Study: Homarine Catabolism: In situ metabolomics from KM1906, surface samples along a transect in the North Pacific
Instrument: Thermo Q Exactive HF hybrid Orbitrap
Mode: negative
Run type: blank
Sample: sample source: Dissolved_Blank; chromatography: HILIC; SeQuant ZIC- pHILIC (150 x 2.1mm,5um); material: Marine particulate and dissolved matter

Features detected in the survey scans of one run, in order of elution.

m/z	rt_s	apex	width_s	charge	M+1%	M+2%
238.870	923	6.7e4	17	-	-	-
115.003	924	5.8e4	7	-	-	-
216.921	924	5.6e4	13	-	-	-
158.016	925	5.0e4	8	-	-	-
212.235	926	2.1e5	8	-	-	-
150.937	926	6.9e4	23	-	-	-
300.904	926	6.7e4	9	-	-	-
257.925	927	7.3e4	52	-	-	-
212.018	928	1.5e5	22	-	-	-
71.013	929	6.9e4	11	-	-	-
94.029	929	6.7e4	8	-	-	-
249.970	929	5.7e4	11	-	-	-
137.035	929	5.3e4	4	-	-	-
113.060	929	4.4e4	12	-	-	-
103.998	930	5.9e4	33	-	-	-
157.086	930	5.4e4	8	-	-	-
294.904	931	9.8e4	74	-	-	-
414.876	931	6.7e4	22	-	-	-
204.913	931	6.2e4	12	-	-	-
258.921	932	2.8e5	189	-	-	-
96.969	932	1.5e5	56	-	-	-
156.954	932	1.5e5	49	-	-	-
220.936	932	1.1e5	14	-	-	-
143.071	932	6.9e4	12	-	-	-
146.097	932	6.6e4	15	-	-	-
259.921	933	7.8e4	11	-	-	-
87.008	933	6.2e4	33	-	-	-
276.932	934	1.5e5	74	-	-	-
65.997	934	8.9e4	7	-	-	-
436.858	934	8.0e4	54	-	-	-
72.008	934	6.0e4	6	-	-	-
122.035	935	2.1e5	10	-	-	-
99.019	935	8.6e4	37	-	-	-
117.018	936	9.9e4	37	-	-	-
165.019	937	7.2e4	10	-	-	-
152.035	937	4.3e4	7	-	-	-
129.018	937	4.1e4	8	-	-	-
101.060	938	3.2e5	592	-	-	-
130.040	939	2.0e5	5	-	-	-
118.040	939	1.6e5	13	-	-	-
162.066	939	1.1e5	13	-	-	-
93.008	939	1.0e5	8	-	-	-
172.062	939	8.8e4	6	-	-	-
99.044	939	6.0e4	17	-	-	-
280.903	940	1.0e5	55	-	-	-
297.918	940	9.8e4	50	-	-	-
204.913	940	7.2e4	15	-	-	-
88.987	940	5.7e4	7	-	-	-
237.124	941	6.8e4	14	-	-	-
78.958	941	6.6e4	32	-	-	-
211.912	942	2.9e5	14	-	-	-
66.009	942	2.5e5	12	-	-	-
131.035	942	2.0e5	13	-	-	-
122.035	942	2.0e5	5	-	-	-
108.019	942	1.4e5	8	-	-	-
96.056	942	5.4e4	8	-	-	-
536.817	943	7.0e4	20	-	-	-
376.891	943	4.7e4	6	-	-	-
113.060	943	3.8e4	7	-	-	-
216.921	944	5.1e4	7	-	-	-
290.894	945	4.1e4	8	-	-	-
298.914	945	2.7e5	175	-	-	-
65.013	946	3.0e5	4	-	-	-
107.024	946	1.6e5	4	-	-	-
149.046	946	1.2e5	12	-	-	-
177.078	946	9.1e4	8	-	-	-
161.046	946	8.2e4	7	-	-	-
146.072	946	6.9e4	15	-	-	-
93.000	946	6.0e4	7	-	-	-
129.030	946	5.7e4	19	-	-	-
78.966	947	6.5e4	28	-	-	-
61.037	948	5.3e4	8	-	-	-
137.940	948	5.0e4	6	-	-	-
257.925	949	9.5e4	114	-	-	-
74.992	949	6.1e4	12	-	-	-
87.008	949	5.8e4	8	-	-	-
215.083	950	5.4e4	6	-	-	-
121.043	950	4.4e4	13	-	-	-
212.133	951	1.4e5	34	-	-	-
259.921	951	6.7e4	11	-	-	-
144.056	951	6.2e4	6	-	-	-
458.840	952	1.0e5	80	-	-	-
68.024	952	5.9e4	5	-	-	-
88.987	952	4.4e4	5	-	-	-
165.019	953	4.9e4	8	-	-	-
180.958	954	5.9e4	36	-	-	-
146.097	955	6.4e4	9	-	-	-
320.896	956	1.5e5	65	-	-	-
94.029	956	6.3e4	17	-	-	-
87.019	956	5.3e4	7	-	-	-
82.029	957	3.1e5	8	-	-	-
81.045	957	3.1e5	8	-	-	-
82.040	957	2.9e5	8	-	-	-
111.055	957	2.8e5	5	-	-	-
110.035	957	2.7e5	8	-	-	-
130.040	957	2.6e5	6	-	-	-
124.051	957	2.6e5	7	-	-	-
107.024	957	2.6e5	23	-	-	-
175.062	957	2.5e5	8	-	-	-
162.066	957	2.4e5	3	-	-	-
